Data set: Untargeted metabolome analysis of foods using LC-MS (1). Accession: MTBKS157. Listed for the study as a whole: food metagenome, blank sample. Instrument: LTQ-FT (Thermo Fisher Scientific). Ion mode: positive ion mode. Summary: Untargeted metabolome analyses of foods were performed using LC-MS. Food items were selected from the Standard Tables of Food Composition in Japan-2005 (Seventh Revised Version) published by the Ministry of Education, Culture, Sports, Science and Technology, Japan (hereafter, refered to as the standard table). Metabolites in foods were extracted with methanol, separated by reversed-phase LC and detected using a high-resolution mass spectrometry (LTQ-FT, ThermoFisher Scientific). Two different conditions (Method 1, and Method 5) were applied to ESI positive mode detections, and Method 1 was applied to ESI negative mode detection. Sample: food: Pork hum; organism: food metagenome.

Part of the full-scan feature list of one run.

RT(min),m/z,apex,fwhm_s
42.80,708.764,6.3e4,14
42.83,701.354,1.6e5,9
42.83,832.787,9.5e4,14
42.83,945.874,8.6e4,9
42.83,766.426,7.0e4,11
42.83,953.486,6.8e4,11
42.83,786.348,6.5e4,14
42.83,684.232,6.3e4,13
42.86,952.665,1.6e5,16
42.86,794.882,1.4e5,11
42.86,1143.598,1.1e5,16
42.86,833.456,8.7e4,16
42.86,952.500,6.3e4,16
42.89,816.999,1.3e5,13
42.89,763.014,1.2e5,13
42.89,763.415,1.2e5,13
42.89,1143.398,1.1e5,11
42.89,762.814,1.0e5,9
42.89,817.285,9.6e4,13
42.89,1143.799,7.7e4,11
42.89,954.019,7.5e4,15
42.89,816.711,7.1e4,11
42.89,797.942,7.1e4,25
42.89,953.770,6.7e4,13
42.89,798.611,6.6e4,30
42.89,817.429,5.8e4,20
42.92,816.856,1.3e5,13
42.92,763.614,9.9e4,9
42.92,1016.010,5.9e4,15
42.92,1143.198,5.8e4,18
42.92,952.486,5.6e4,18
42.95,1074.068,9.2e4,15
42.95,684.238,5.4e4,18
42.95,636.012,5.2e4,11
42.98,720.382,1.2e5,9
42.98,622.676,1.2e5,13
42.98,817.142,1.1e5,18
42.98,798.110,1.0e5,27
42.98,753.890,8.4e4,13
42.98,680.148,6.2e4,16
42.98,1056.060,6.2e4,16
42.98,1073.816,6.1e4,15
42.98,809.179,5.8e4,20
42.98,846.812,5.7e4,11
42.98,606.543,5.5e4,11
43.01,820.930,1.6e5,11
43.01,1056.311,1.0e5,13
43.01,767.223,7.1e4,16
43.01,808.927,6.2e4,22
43.01,596.317,6.0e4,9
43.04,767.025,1.0e5,13
43.04,766.826,9.8e4,11
43.04,847.676,6.7e4,16
43.04,680.350,5.8e4,11
43.04,707.185,5.7e4,9
43.04,932.152,5.3e4,9
43.07,848.077,5.6e4,14
43.07,940.776,5.5e4,7
43.07,766.625,5.5e4,13
43.07,684.378,5.4e4,22
43.10,813.709,1.6e5,11
43.10,692.408,1.4e5,14
43.10,734.882,1.0e5,12
43.10,798.276,1.0e5,43
43.10,585.309,8.0e4,11
43.10,813.459,7.8e4,11
43.10,871.701,5.4e4,14
43.10,847.476,5.4e4,21
43.10,1131.538,5.2e4,12
43.13,916.819,1.6e5,16
43.13,896.095,1.3e5,11
43.13,847.876,9.5e4,11
43.13,1032.111,7.5e4,12
43.13,916.651,7.1e4,18
43.13,797.376,5.2e4,10
43.16,1141.074,9.3e4,25
43.16,965.176,7.0e4,8
43.16,1128.063,6.5e4,10
43.16,937.775,5.7e4,12
43.16,1032.312,5.2e4,16
43.19,632.150,1.3e5,7
43.19,1140.823,1.2e5,12
43.19,631.950,1.1e5,14
43.19,860.259,8.2e4,18
43.19,860.090,6.8e4,10
43.19,785.987,6.0e4,20
43.19,639.955,5.4e4,16
43.22,789.938,2.0e5,14
43.22,523.256,2.0e5,21
43.22,789.688,1.7e5,16
43.22,665.173,1.5e5,12
43.22,804.444,1.2e5,12
43.22,640.156,9.4e4,14
43.22,715.379,8.8e4,14
43.22,632.351,8.5e4,12
43.22,631.750,7.6e4,12
43.22,804.194,7.6e4,12
43.22,823.752,5.8e4,7
43.22,949.837,5.5e4,18
43.22,640.758,5.3e4,14
